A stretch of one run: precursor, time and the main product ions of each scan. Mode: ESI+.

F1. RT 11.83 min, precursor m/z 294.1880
# m/z (Th)  Int. (%)
67.060  37.5
77.040  68.7
88.021  32.5
121.030  41.2
135.086  83.7
179.153  47.5
193.122  41.2
198.130  41.2
202.053  43.7
204.179  78.7
210.137  70.2
224.136  56.2
251.176  52.5
294.188  100.0

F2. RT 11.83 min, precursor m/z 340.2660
# m/z (Th)  Int. (%)
96.087  37.7
97.065  33.3
147.085  36.2
174.984  47.8
197.128  33.3
214.090  42.0
225.071  40.6
239.091  39.1
244.132  100.0
254.190  34.8
260.200  50.7
281.051  36.2
299.253  46.4
323.261  88.4

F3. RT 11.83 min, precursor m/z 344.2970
# m/z (Th)  Int. (%)
69.075  6.8
107.049  5.1
189.166  5.7
201.132  5.3
215.091  4.9
221.094  6.4
245.092  4.7
249.260  5.1
287.108  4.7
298.248  4.7
303.173  4.7
328.222  5.3
330.114  6.1
344.297  100.0

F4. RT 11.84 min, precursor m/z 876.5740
# m/z (Th)  Int. (%)
323.200  9.8
528.326  7.5
561.799  9.8
626.400  21.9
727.358  9.0
737.394  7.5
757.421  7.5
795.363  12.8
831.185  10.9
834.334  8.3
856.246  8.7
859.426  10.2
859.852  7.9
876.582  100.0

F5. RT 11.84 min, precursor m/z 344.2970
# m/z (Th)  Int. (%)
78.984  4.5
109.106  6.8
116.055  4.3
147.113  6.2
190.080  4.7
203.179  4.3
204.060  7.1
220.085  9.0
221.132  6.0
246.158  4.7
300.263  5.1
313.215  11.7
327.150  4.9
344.302  100.0

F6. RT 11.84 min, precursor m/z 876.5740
# m/z (Th)  Int. (%)
175.132  45.5
356.095  63.6
439.161  45.5
444.242  65.9
450.376  47.7
503.300  45.5
598.454  68.2
679.329  100.0
688.826  56.8
697.370  72.7
782.135  47.7
784.839  61.4
836.953  59.1
842.031  52.3

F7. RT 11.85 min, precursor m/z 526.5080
# m/z (Th)  Int. (%)
81.068  67.7
137.129  40.0
196.129  36.9
285.845  100.0
297.275  41.5
305.181  66.2
353.237  38.5
417.767  52.3
444.233  49.2
483.237  41.5
493.938  47.7
499.348  43.1
500.278  41.5
517.691  41.5

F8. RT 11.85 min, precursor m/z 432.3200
# m/z (Th)  Int. (%)
89.060  25.2
167.068  26.7
220.034  23.7
239.056  21.4
243.143  29.8
249.046  29.8
283.263  100.0
357.198  22.1
361.308  44.3
369.305  22.9
391.220  78.7
391.262  81.7
391.283  28.3
392.217  26.7

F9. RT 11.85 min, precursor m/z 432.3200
# m/z (Th)  Int. (%)
123.046  22.2
177.017  35.2
180.107  59.3
197.988  31.5
223.103  23.2
336.066  19.4
342.227  19.4
373.160  21.3
377.297  33.3
391.194  38.9
391.255  64.8
391.282  53.7
392.206  100.0
399.001  23.2

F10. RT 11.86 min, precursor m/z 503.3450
# m/z (Th)  Int. (%)
108.086  100.0
194.044  29.3
265.244  22.8
299.061  25.0
331.276  26.1
347.305  45.7
390.085  23.9
403.314  32.6
416.387  69.5
459.386  33.7
462.328  25.0
463.203  36.4
463.315  47.8
463.376  27.2

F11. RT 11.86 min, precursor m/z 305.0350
# m/z (Th)  Int. (%)
127.078  52.2
129.064  52.2
152.151  86.9
178.047  56.5
235.141  73.9
247.115  80.4
249.147  91.2
250.165  80.4
263.177  100.0
265.021  56.5
276.181  54.3
277.182  55.1
288.245  63.0
291.205  71.7

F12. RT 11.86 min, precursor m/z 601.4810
# m/z (Th)  Int. (%)
247.107  27.6
289.149  31.0
292.196  100.0
331.309  33.3
380.749  28.7
388.338  40.2
476.254  35.6
541.451  29.9
541.475  32.2
555.662  52.9
561.328  50.6
562.332  34.5
579.350  67.8
584.120  29.9

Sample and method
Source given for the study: cover crops
Preparation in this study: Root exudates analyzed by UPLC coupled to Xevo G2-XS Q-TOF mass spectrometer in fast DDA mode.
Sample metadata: material: root exudate
Study: CoverCrop RootExudates LCMS/MS DDA
